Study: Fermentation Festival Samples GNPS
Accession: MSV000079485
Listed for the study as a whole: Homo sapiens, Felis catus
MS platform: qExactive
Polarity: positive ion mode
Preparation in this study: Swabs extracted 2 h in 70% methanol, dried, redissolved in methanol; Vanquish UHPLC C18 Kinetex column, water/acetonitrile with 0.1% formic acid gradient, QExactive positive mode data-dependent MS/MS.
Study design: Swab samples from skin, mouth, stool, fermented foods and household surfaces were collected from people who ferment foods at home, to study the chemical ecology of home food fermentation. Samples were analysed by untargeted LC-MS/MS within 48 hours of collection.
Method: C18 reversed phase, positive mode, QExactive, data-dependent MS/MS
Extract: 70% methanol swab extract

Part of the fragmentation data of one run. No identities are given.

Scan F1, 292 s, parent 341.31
strong (>30%): 105.034 149.060
medium (5-30%): 237.005 263.020 281.031 283.026
weak (<5%): 210.989 218.994 239.000 282.030

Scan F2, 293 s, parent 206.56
strong (>30%): 105.034 197.012
medium (5-30%): 179.001
weak (<5%): 106.037

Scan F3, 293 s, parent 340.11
strong (>30%): 340.113
medium (5-30%): 105.034 149.060
weak (<5%): 119.009 131.041 133.101 154.102 165.044 259.170 267.055

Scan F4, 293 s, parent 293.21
strong (>30%): 151.112 293.210
medium (5-30%): 121.101 133.101 137.096 149.096 159.117 163.111 177.127 275.200

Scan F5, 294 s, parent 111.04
strong (>30%): 111.044 111.081
medium (5-30%): 111.092

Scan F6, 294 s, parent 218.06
strong (>30%): 105.034 197.012
medium (5-30%): 179.001 215.023
weak (<5%): 106.037

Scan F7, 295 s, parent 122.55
strong (>30%): 105.034 116.966
medium (5-30%): 100.025 100.899

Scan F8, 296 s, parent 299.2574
strong (>30%): 109.101 111.117 119.086 123.117 133.101 141.127 147.117 155.143 161.132 245.226

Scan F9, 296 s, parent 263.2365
strong (>30%): 109.101 133.101 161.132 245.226 263.237
medium (5-30%): 119.086 121.101 123.117 135.117 147.117

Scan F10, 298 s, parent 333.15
strong (>30%): 149.060 150.063
medium (5-30%): 105.034 106.037

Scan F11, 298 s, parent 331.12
strong (>30%): 121.029 149.060 165.054
medium (5-30%): 105.034

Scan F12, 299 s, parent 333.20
strong (>30%): 149.060 150.063 333.203
medium (5-30%): 105.034 106.037

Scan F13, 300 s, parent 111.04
strong (>30%): 106.014

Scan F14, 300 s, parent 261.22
strong (>30%): 107.086 121.101 135.117 149.133 243.210 261.221
medium (5-30%): 131.086 149.023 163.148 173.132

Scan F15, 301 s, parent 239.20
strong (>30%): 109.101 119.086 121.101 123.117 133.101 147.117 203.179 221.189
medium (5-30%): 107.086 137.132

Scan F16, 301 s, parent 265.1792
strong (>30%): 147.080 165.091 265.180
medium (5-30%): 109.029 109.101 119.086 123.044 135.080 195.101 247.169

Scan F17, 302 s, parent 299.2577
strong (>30%): 107.086 109.101 111.117 121.101 123.117 133.101 141.127 147.117 155.143 245.226

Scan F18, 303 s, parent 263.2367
strong (>30%): 109.101 133.101 245.226 263.237
medium (5-30%): 121.101 123.117 135.117 147.117 149.132 161.132

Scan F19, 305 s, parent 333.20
strong (>30%): 149.060 150.063 333.203
medium (5-30%): 105.034 106.037 315.193
weak (<5%): 280.235 293.211

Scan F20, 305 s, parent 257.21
strong (>30%): 107.086 109.101 121.101 123.117 131.085 133.101 137.132 147.117 203.179 257.212

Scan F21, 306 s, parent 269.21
strong (>30%): 107.086 109.101 121.101 133.101 135.117 141.091 149.132 209.190 251.200 269.211

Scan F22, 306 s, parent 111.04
strong (>30%): 111.044 111.081
medium (5-30%): 111.092

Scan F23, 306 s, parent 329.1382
strong (>30%): 119.049 149.060 163.075
medium (5-30%): 105.034

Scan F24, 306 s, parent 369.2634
strong (>30%): 121.101 135.117 179.143
medium (5-30%): 107.086 133.101 147.117 149.132 151.112 161.132 277.216

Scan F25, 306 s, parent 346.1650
strong (>30%): 149.060 163.075
medium (5-30%): 105.034 119.049

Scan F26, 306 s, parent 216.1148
strong (>30%): 175.088 184.093 193.099
medium (5-30%): 144.061 149.054 156.062 171.104
weak (<5%): 143.978 163.148 166.082

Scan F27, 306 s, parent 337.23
strong (>30%): 337.234
medium (5-30%): 181.083
weak (<5%): 107.086 109.065 109.101 133.101 195.099 225.052 317.129 319.225

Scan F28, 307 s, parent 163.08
strong (>30%): 119.049 139.982
medium (5-30%): 105.034 116.966
weak (<5%): 109.065 145.065

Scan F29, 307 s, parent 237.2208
strong (>30%): 107.086 109.102 121.101 123.117 135.117 149.132 163.148 219.211 237.221
medium (5-30%): 137.132

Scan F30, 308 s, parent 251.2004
strong (>30%): 109.101 137.096 141.091 251.200
medium (5-30%): 107.086 119.086 121.102 123.117 135.117 151.112

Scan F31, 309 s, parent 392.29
strong (>30%): 149.023 150.027
medium (5-30%): 105.034 167.034 351.119
weak (<5%): 163.075 168.037 195.065

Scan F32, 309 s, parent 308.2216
strong (>30%): 192.138 290.211
medium (5-30%): 107.086 125.096 164.107 262.215
weak (<5%): 135.080 138.127 153.091 210.149

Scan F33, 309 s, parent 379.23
strong (>30%): 175.015 193.026
medium (5-30%): 249.088

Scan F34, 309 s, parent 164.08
strong (>30%): 120.053 164.079
medium (5-30%): 106.037 113.964 119.049 140.982
weak (<5%): 100.025 105.034 117.966 139.982

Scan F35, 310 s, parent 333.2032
strong (>30%): 149.060 150.063 333.203
medium (5-30%): 105.034 106.037
weak (<5%): 181.049 280.235

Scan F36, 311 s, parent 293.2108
strong (>30%): 293.211
medium (5-30%): 107.086 121.101 133.101 149.096 151.112 163.111 165.127 247.205 275.200

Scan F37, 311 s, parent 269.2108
strong (>30%): 121.101 125.096 141.127 155.106 223.205
medium (5-30%): 107.086 109.101 123.117 135.117 251.200

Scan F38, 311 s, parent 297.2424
strong (>30%): 107.086 109.102 121.101 123.117 135.117 149.133 251.081 261.221 269.092 279.232

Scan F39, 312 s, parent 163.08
strong (>30%): 105.034
medium (5-30%): 139.982

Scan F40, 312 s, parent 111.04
strong (>30%): 111.081
medium (5-30%): 111.044 111.092

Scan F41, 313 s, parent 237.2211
strong (>30%): 107.086 109.101 121.101 123.117 135.117 149.133 163.148 219.211 237.221
medium (5-30%): 137.133

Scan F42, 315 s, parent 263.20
strong (>30%): 107.086 109.101 119.086 133.101 137.096 147.117 165.091 199.064 217.075 263.200

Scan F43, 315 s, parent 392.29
strong (>30%): 149.023 150.027
medium (5-30%): 167.034
weak (<5%): 163.075 168.037

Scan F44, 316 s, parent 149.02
strong (>30%): 105.034 149.023
medium (5-30%): 121.029

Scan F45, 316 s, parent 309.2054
strong (>30%): 165.091 193.122 245.190 291.195
medium (5-30%): 107.086 109.101 135.080 171.102 179.107 263.200

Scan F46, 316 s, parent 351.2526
strong (>30%): 105.070 107.086 109.101 133.101 147.117 151.112 161.132 277.216
medium (5-30%): 121.101 125.096

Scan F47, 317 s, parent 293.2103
strong (>30%): 149.096 247.205 293.210
medium (5-30%): 109.101 121.101 127.112 151.112 163.112 179.143 275.200

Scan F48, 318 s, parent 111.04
strong (>30%): 105.140

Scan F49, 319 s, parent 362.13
strong (>30%): 105.034 163.075
medium (5-30%): 106.037 164.079 165.081 197.012 215.023
weak (<5%): 179.001 341.069 359.079

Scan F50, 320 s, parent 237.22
strong (>30%): 109.101 121.101 123.117 135.117 149.132 163.148 219.210 237.221
medium (5-30%): 107.086 137.132

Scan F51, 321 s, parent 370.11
strong (>30%): 105.034 163.075
medium (5-30%): 235.005 253.016 278.219
weak (<5%): 121.102 135.117 152.115 162.136 357.043

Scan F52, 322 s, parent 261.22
strong (>30%): 243.210 261.221
medium (5-30%): 107.086 121.101 135.117 145.101 147.117 149.132 163.148 173.132

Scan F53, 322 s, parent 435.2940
strong (>30%): 155.070 163.133
medium (5-30%): 101.096 107.071 111.044 145.122 157.086 173.081 217.107 261.133

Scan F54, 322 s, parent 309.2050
strong (>30%): 179.107 193.122 245.190 263.200 291.195
medium (5-30%): 109.101 119.086 151.112 273.184 309.207

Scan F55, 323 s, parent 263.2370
strong (>30%): 109.101 123.117 245.226 263.237
medium (5-30%): 121.101 133.101 147.117 149.132 161.132 199.064

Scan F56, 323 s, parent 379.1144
strong (>30%): 105.034 163.075
weak (<5%): 379.112

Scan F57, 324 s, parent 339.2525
strong (>30%): 107.086 121.101 135.117 139.112 321.242 339.250
medium (5-30%): 109.101 131.086 167.106 303.231

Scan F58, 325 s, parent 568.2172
strong (>30%): 149.060
medium (5-30%): 105.034 193.086

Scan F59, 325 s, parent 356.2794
strong (>30%): 107.086 121.101 135.117 139.112 167.107 321.242
medium (5-30%): 149.096 149.132 153.127 303.231

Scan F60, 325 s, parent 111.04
strong (>30%): 102.956
